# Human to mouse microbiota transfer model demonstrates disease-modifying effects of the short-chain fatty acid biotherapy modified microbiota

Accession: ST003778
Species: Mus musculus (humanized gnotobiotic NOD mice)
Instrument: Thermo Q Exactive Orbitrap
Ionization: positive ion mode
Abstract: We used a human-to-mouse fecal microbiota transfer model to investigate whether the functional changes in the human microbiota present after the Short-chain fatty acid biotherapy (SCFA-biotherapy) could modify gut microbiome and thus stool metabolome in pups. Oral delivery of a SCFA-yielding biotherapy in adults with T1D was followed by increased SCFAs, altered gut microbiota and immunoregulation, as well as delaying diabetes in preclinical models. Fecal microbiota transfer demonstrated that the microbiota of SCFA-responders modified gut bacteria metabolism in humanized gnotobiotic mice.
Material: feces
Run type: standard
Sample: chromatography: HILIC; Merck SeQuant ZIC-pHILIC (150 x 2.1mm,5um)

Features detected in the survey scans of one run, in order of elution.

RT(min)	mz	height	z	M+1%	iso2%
19.04	320.8343	1.3e5	-	-	-
19.04	340.7183	1.3e5	-	-	-
19.07	238.8889	3.8e5	-	-	-
19.08	239.9229	3.0e5	-	-	-
19.10	220.8873	2.3e5	-	-	-
19.12	264.8682	1.2e5	-	-	-
19.13	446.7919	1.1e5	-	-	-
19.16	326.8519	1.3e5	-	-	-
19.18	344.8534	2.0e5	-	-	-
19.18	512.7660	1.2e5	-	-	-
19.21	193.0955	1.1e5	-	-	-
19.26	370.8323	1.6e5	-	-	-
19.26	203.1072	1.4e5	-	-	-
19.28	340.1794	1.2e5	-	-	-
19.31	212.1121	1.6e5	-	-	-
19.33	340.2942	2.7e5	-	-	-
19.33	286.8594	1.5e5	-	-	-
19.34	270.8853	4.6e5	-	-	-
19.34	310.8772	2.6e5	-	-	-
19.34	340.1915	2.3e5	-	-	-
19.34	340.3391	2.2e5	-	-	-
19.34	212.0621	1.5e5	-	-	-
19.34	227.1392	1.1e5	-	-	-
19.36	296.9185	1.9e5	-	-	-
19.37	410.8253	1.9e5	-	-	-
19.39	340.3156	1.7e5	-	-	-
19.39	453.2917	1.2e5	-	-	-
19.42	376.8493	1.2e5	-	-	-
19.42	380.9011	1.1e5	-	-	-
19.45	184.9206	1.7e5	-	-	-
19.49	342.2661	1.8e5	-	-	-
19.52	476.7975	1.8e5	-	-	-
19.53	234.9182	4.8e5	-	-	-
19.53	209.0692	1.1e5	-	-	-
19.58	274.9105	2.1e5	-	-	-
19.58	462.3507	1.8e5	-	-	-
19.60	318.9003	1.8e5	-	-	-
19.62	340.3280	3.2e5	-	-	-
19.62	212.1292	2.5e5	-	-	-
19.63	472.3781	1.4e5	-	-	-
19.63	340.8049	1.4e5	-	-	-
19.66	350.2675	1.1e5	-	-	-
19.68	304.8604	4.6e5	-	-	-
19.71	168.9465	5.8e5	-	-	-
19.71	340.1919	2.9e5	-	-	-
19.71	212.0624	2.2e5	-	-	-
19.71	250.8923	1.3e5	-	-	-
19.71	135.0807	1.0e5	-	-	-
19.74	212.1122	2.4e5	-	-	-
19.76	251.0545	1.2e5	-	-	-
19.78	340.7182	1.4e5	-	-	-
19.82	357.2832	1.1e5	-	-	-
19.84	300.7065	1.8e5	-	-	-
19.84	462.8511	1.2e5	-	-	-
19.85	218.9880	3.5e5	-	-	-
19.85	240.9699	1.9e5	-	-	-
19.85	340.3160	1.7e5	-	-	-
19.85	212.1234	1.3e5	-	-	-
19.85	262.9522	1.2e5	-	-	-
19.87	100.1123	2.0e5	-	-	-
19.87	348.2575	1.2e5	-	-	-
19.90	302.5654	1.4e5	-	-	-
19.98	173.0812	1.1e5	-	-	-
20.00	404.8094	1.1e5	-	-	-
20.03	212.0682	1.2e5	-	-	-
20.06	340.2942	2.1e5	-	-	-
20.11	89.0711	6.0e5	-	-	-
20.11	162.0765	1.2e5	-	-	-
20.12	252.9287	1.1e5	-	-	-
20.14	188.1288	2.3e5	-	-	-
20.14	203.9562	2.1e5	-	-	-
20.14	88.0757	1.7e5	-	-	-
20.16	340.3271	2.5e5	-	-	-
20.19	143.1012	4.1e5	-	-	-
20.19	115.1232	2.7e5	-	-	-
20.19	453.4102	1.4e5	-	-	-
20.22	212.1122	2.0e5	-	-	-
20.22	340.1926	1.5e5	-	-	-
20.24	299.7130	1.1e5	-	-	-
20.25	124.0872	5.3e5	-	-	-
20.25	334.8658	1.4e5	-	-	-
20.29	340.8284	1.8e5	-	-	-
20.29	212.0566	1.5e5	-	-	-
20.29	453.2783	1.4e5	-	-	-
20.29	340.7183	1.2e5	-	-	-
20.30	89.0711	7.1e5	-	-	-
20.30	125.0712	2.3e5	-	-	-
20.30	340.3378	1.3e5	-	-	-
20.32	372.2501	1.5e5	-	-	-
20.33	374.8581	2.2e5	-	-	-
20.38	186.9446	1.5e5	-	-	-
20.51	340.1917	2.0e5	-	-	-
20.59	135.0842	2.0e5	-	-	-
20.59	212.1232	1.1e5	-	-	-
20.61	212.1123	2.0e5	-	-	-
20.64	208.9916	1.1e5	-	-	-
20.66	277.7313	1.4e5	-	-	-
20.66	144.0658	1.4e5	-	-	-
20.67	212.1293	2.0e5	-	-	-
20.67	352.8764	1.6e5	-	-	-
